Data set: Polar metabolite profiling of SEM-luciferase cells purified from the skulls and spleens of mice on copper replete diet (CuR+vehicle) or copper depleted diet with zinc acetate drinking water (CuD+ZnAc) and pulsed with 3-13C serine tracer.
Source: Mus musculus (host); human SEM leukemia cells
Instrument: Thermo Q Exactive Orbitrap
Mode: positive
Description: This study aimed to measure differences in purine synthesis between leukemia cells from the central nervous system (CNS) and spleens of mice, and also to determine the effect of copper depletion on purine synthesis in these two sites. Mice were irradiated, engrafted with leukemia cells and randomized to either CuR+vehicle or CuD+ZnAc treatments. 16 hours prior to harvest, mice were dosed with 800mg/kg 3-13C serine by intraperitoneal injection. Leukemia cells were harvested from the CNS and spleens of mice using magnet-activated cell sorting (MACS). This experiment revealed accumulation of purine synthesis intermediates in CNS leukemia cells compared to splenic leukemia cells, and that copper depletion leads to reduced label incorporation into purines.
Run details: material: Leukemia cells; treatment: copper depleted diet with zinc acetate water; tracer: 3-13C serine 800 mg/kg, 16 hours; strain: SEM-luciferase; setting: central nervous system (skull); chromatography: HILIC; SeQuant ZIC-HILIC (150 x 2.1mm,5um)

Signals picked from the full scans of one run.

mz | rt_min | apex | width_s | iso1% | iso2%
337.017 | 8.37 | 2.0e5 | 24 | - | -
254.102 | 8.37 | 1.8e5 | 7 | - | -
551.069 | 8.37 | 1.7e5 | 10 | - | -
198.075 | 8.37 | 1.7e5 | 120 | - | -
430.039 | 8.37 | 1.7e5 | 18 | - | -
395.005 | 8.37 | 1.6e5 | 10 | - | -
275.066 | 8.37 | 1.4e5 | 8 | - | -
157.169 | 8.37 | 1.3e5 | 16 | - | -
533.354 | 8.37 | 1.2e5 | 9 | - | -
143.081 | 8.37 | 1.0e5 | 10 | - | -
665.430 | 8.37 | 8.7e4 | 5 | - | -
321.065 | 8.39 | 3.5e5 | 18 | - | -
176.055 | 8.39 | 2.5e5 | 31 | - | -
118.049 | 8.39 | 2.1e5 | 37 | - | -
195.068 | 8.39 | 1.7e5 | 22 | - | -
204.085 | 8.39 | 1.5e5 | 22 | - | -
303.057 | 8.39 | 1.3e5 | 14 | - | -
449.064 | 8.39 | 1.3e5 | 20 | - | -
182.044 | 8.39 | 1.2e5 | 22 | - | -
413.983 | 8.41 | 2.6e5 | 32 | - | -
178.122 | 8.41 | 2.5e5 | 16 | - | -
313.000 | 8.41 | 2.0e5 | 20 | - | -
366.090 | 8.41 | 1.6e5 | 23 | - | -
258.053 | 8.41 | 1.2e5 | 18 | - | -
323.131 | 8.43 | 2.7e5 | 14 | - | -
363.046 | 8.43 | 2.5e5 | 20 | - | -
210.078 | 8.43 | 2.2e5 | 20 | - | -
553.029 | 8.43 | 2.0e5 | 13 | - | -
200.024 | 8.43 | 1.8e5 | 25 | - | -
454.093 | 8.43 | 1.5e5 | 11 | - | -
297.123 | 8.43 | 1.4e5 | 17 | - | -
329.034 | 8.45 | 2.8e5 | 10 | - | -
245.071 | 8.45 | 2.1e5 | 13 | - | -
209.042 | 8.45 | 1.4e5 | 17 | - | -
342.087 | 8.47 | 7.6e5 | 21 | - | -
257.071 | 8.47 | 5.3e5 | 14 | - | -
73.076 | 8.47 | 3.1e5 | 9 | - | -
363.036 | 8.47 | 3.0e5 | 32 | - | -
345.027 | 8.47 | 2.9e5 | 17 | - | -
154.049 | 8.47 | 2.4e5 | 24 | - | -
190.070 | 8.47 | 2.4e5 | 13 | - | -
239.062 | 8.47 | 2.1e5 | 15 | - | -
138.054 | 8.47 | 1.8e5 | 20 | - | -
120.044 | 8.47 | 1.7e5 | 34 | - | -
157.060 | 8.47 | 1.4e5 | 14 | - | -
522.019 | 8.47 | 1.2e5 | 6 | - | -
414.102 | 8.47 | 1.2e5 | 5 | - | -
227.099 | 8.47 | 8.6e4 | 10 | - | -
326.094 | 8.48 | 5.2e5 | 10 | - | -
301.041 | 8.48 | 5.0e5 | 13 | - | -
291.059 | 8.48 | 4.8e5 | 34 | - | -
348.074 | 8.48 | 2.6e5 | 9 | - | -
364.039 | 8.48 | 2.6e5 | 15 | - | -
216.047 | 8.48 | 1.6e5 | 30 | - | -
460.028 | 8.48 | 1.2e5 | 13 | - | -
114.066 | 8.48 | 1.2e5 | 10 | - | -
415.062 | 8.50 | 4.7e5 | 17 | - | -
365.978 | 8.50 | 2.7e5 | 9 | - | -
356.029 | 8.50 | 2.3e5 | 15 | - | -
308.086 | 8.50 | 2.2e5 | 9 | - | -
559.025 | 8.50 | 1.7e5 | 5 | - | -
594.946 | 8.50 | 1.6e5 | 6 | - | -
284.070 | 8.50 | 1.4e5 | 7 | - | -
434.052 | 8.52 | 5.8e5 | 21 | 39 | -
299.061 | 8.52 | 4.0e5 | 52 | - | -
290.077 | 8.52 | 2.8e5 | 11 | - | -
419.088 | 8.52 | 2.6e5 | 53 | - | -
444.109 | 8.52 | 2.2e5 | 14 | - | -
415.037 | 8.52 | 2.1e5 | 6 | - | -
315.008 | 8.52 | 1.5e5 | 14 | - | -
252.102 | 8.54 | 6.9e5 | 13 | - | -
284.019 | 8.54 | 5.7e5 | 6 | - | -
227.111 | 8.54 | 5.2e5 | 11 | - | -
567.017 | 8.54 | 3.7e5 | 6 | - | -
73.273 | 8.54 | 3.0e5 | 10 | - | -
394.084 | 8.54 | 2.8e5 | 14 | - | -
340.071 | 8.54 | 2.1e5 | 18 | - | -
71.938 | 8.54 | 1.7e5 | 62 | - | -
136.111 | 8.54 | 1.5e5 | 11 | - | -
689.067 | 8.56 | 4.3e5 | 9 | - | -
507.081 | 8.56 | 2.8e5 | 8 | - | -
145.096 | 8.56 | 1.7e5 | 15 | - | -
118.065 | 8.56 | 1.7e5 | 17 | - | -
202.179 | 8.56 | 1.5e5 | 18 | - | -
130.044 | 8.58 | 7.6e5 | 11 | - | -
130.054 | 8.58 | 7.3e5 | 15 | - | -
148.073 | 8.58 | 4.6e5 | 9 | - | -
390.998 | 8.58 | 3.7e5 | 10 | - | -
89.054 | 8.58 | 3.3e5 | 9 | - | -
140.126 | 8.60 | 7.0e5 | 559 | - | -
85.028 | 8.60 | 5.9e5 | 15 | - | -
131.046 | 8.60 | 5.2e5 | 11 | - | -
660.088 | 8.60 | 3.9e5 | 8 | - | -
251.179 | 8.60 | 2.4e5 | 71 | - | -
80.049 | 8.60 | 2.4e5 | 15 | - | -
490.062 | 8.62 | 5.9e5 | 15 | - | -
153.070 | 8.62 | 5.6e5 | 9 | - | -
522.060 | 8.62 | 4.5e5 | 11 | - | -
537.007 | 8.62 | 3.9e5 | 41 | - | -
512.040 | 8.62 | 2.7e5 | 15 | - | -
160.180 | 8.62 | 2.1e5 | 67 | - | -
500.049 | 8.62 | 2.0e5 | 9 | - | -
577.380 | 8.62 | 1.8e5 | 13 | - | -
172.060 | 8.64 | 4.3e5 | 18 | - | -
735.021 | 8.64 | 2.9e5 | 8 | - | -
91.713 | 8.64 | 2.6e5 | 25 | - | -
667.050 | 8.64 | 2.5e5 | 8 | - | -
752.483 | 8.64 | 2.0e5 | 8 | - | -
424.341 | 8.64 | 1.7e5 | 11 | - | -
280.153 | 8.64 | 1.6e5 | 33 | - | -
647.112 | 8.66 | 6.0e5 | 13 | - | -
535.029 | 8.66 | 5.2e5 | 14 | - | -
107.065 | 8.66 | 3.5e5 | 9 | - | -
584.111 | 8.66 | 3.0e5 | 31 | - | -
468.105 | 8.66 | 3.0e5 | 13 | - | -
776.148 | 8.66 | 2.8e5 | 7 | - | -
614.450 | 8.66 | 2.4e5 | 15 | - | -
252.077 | 8.66 | 2.0e5 | 11 | - | -
372.052 | 8.68 | 6.5e5 | 11 | - | -
351.134 | 8.68 | 4.1e5 | 17 | - | -
271.069 | 8.68 | 3.9e5 | 11 | - | -
945.162 | 8.68 | 3.3e5 | 8 | - | -
211.054 | 8.68 | 2.9e5 | 6 | - | -
348.043 | 8.68 | 2.4e5 | 9 | - | -
87.091 | 8.68 | 2.3e5 | 114 | - | -
365.051 | 8.68 | 1.8e5 | 7 | - | -
468.360 | 8.68 | 1.6e5 | 17 | - | -
650.115 | 8.68 | 1.5e5 | 7 | - | -
78.765 | 8.68 | 1.5e5 | 10 | - | -
514.077 | 8.69 | 3.8e5 | 10 | - | -
812.162 | 8.69 | 3.7e5 | 10 | - | -
79.043 | 8.69 | 3.6e5 | 11 | - | -
529.025 | 8.69 | 2.8e5 | 11 | - | -
247.160 | 8.69 | 2.2e5 | 14 | - | -
133.079 | 8.69 | 2.0e5 | 8 | - | -
315.087 | 8.71 | 3.9e5 | 9 | - | -
355.004 | 8.71 | 2.1e5 | 13 | - | -
318.073 | 8.71 | 2.0e5 | 9 | - | -
323.083 | 8.71 | 1.9e5 | 21 | - | -
118.061 | 8.73 | 3.3e5 | 15 | - | -
384.095 | 8.73 | 2.5e5 | 11 | - | -
319.056 | 8.73 | 2.5e5 | 13 | - | -
184.004 | 8.73 | 2.4e5 | 9 | - | -
156.149 | 8.73 | 2.0e5 | 104 | - | -
810.475 | 8.73 | 2.0e5 | 9 | - | -
88.112 | 8.75 | 6.9e5 | 42 | - | -
387.120 | 8.75 | 6.7e5 | 16 | 24 | -
711.006 | 8.75 | 6.5e5 | 13 | - | -
520.081 | 8.75 | 6.2e5 | 14 | - | -
500.101 | 8.75 | 6.1e5 | 13 | - | -
192.023 | 8.75 | 4.2e5 | 14 | - | -
394.331 | 8.75 | 3.4e5 | 148 | - | -
207.057 | 8.75 | 2.7e5 | 16 | - | -
206.064 | 8.75 | 2.5e5 | 61 | - | -
552.070 | 8.75 | 2.5e5 | 10 | - | -
350.055 | 8.75 | 2.4e5 | 23 | - | -
681.450 | 8.75 | 2.2e5 | 107 | - | -
194.084 | 8.75 | 1.7e5 | 20 | - | -
255.200 | 8.75 | 1.6e5 | 9 | - | -
256.169 | 8.75 | 1.6e5 | 7 | - | -
165.113 | 8.75 | 1.5e5 | 10 | - | -
658.475 | 8.75 | 1.3e5 | 10 | - | -
102.091 | 8.75 | 1.2e5 | 16 | - | -
620.403 | 8.77 | 4.8e5 | 83 | - | -
281.130 | 8.77 | 3.4e5 | 32 | - | -
399.108 | 8.77 | 2.7e5 | 10 | - | -
209.152 | 8.77 | 2.1e5 | 119 | - | -
789.588 | 8.77 | 2.1e5 | 134 | - | -
291.059 | 8.77 | 2.0e5 | 51 | - | -
143.044 | 8.77 | 1.2e5 | 8 | - | -
242.122 | 8.79 | 2.9e5 | 25 | - | -
382.056 | 8.79 | 2.1e5 | 11 | - | -
298.028 | 8.79 | 2.0e5 | 30 | - | -
363.036 | 8.79 | 1.9e5 | 18 | - | -
355.052 | 8.81 | 7.3e5 | 25 | - | -
198.052 | 8.81 | 6.7e5 | 14 | - | -
185.070 | 8.81 | 6.1e5 | 25 | - | -
263.079 | 8.81 | 5.1e5 | 16 | - | -
182.164 | 8.81 | 4.2e5 | 191 | - | -
409.055 | 8.81 | 4.1e5 | 16 | - | -
490.133 | 8.81 | 3.6e5 | 10 | - | -
448.079 | 8.81 | 3.1e5 | 8 | - | -
96.044 | 8.81 | 2.5e5 | 40 | - | -
138.054 | 8.81 | 2.1e5 | 16 | - | -
164.091 | 8.81 | 2.1e5 | 13 | - | -
283.165 | 8.81 | 2.0e5 | 17 | - | -
101.115 | 8.81 | 1.8e5 | 14 | - | -
665.431 | 8.81 | 1.7e5 | 20 | - | -
188.127 | 8.81 | 1.3e5 | 7 | - | -
141.065 | 8.83 | 4.6e5 | 15 | - | -
222.026 | 8.83 | 3.5e5 | 21 | - | -
358.055 | 8.83 | 2.8e5 | 7 | - | -
210.194 | 8.83 | 2.8e5 | 107 | - | -
210.078 | 8.83 | 1.8e5 | 18 | - | -
263.047 | 8.83 | 1.8e5 | 10 | - | -
114.074 | 8.83 | 1.6e5 | 9 | - | -
708.480 | 8.83 | 1.5e5 | 10 | - | -
489.332 | 8.83 | 1.5e5 | 13 | - | -
74.023 | 8.85 | 4.6e5 | 13 | - | -
157.060 | 8.85 | 2.5e5 | 17 | - | -
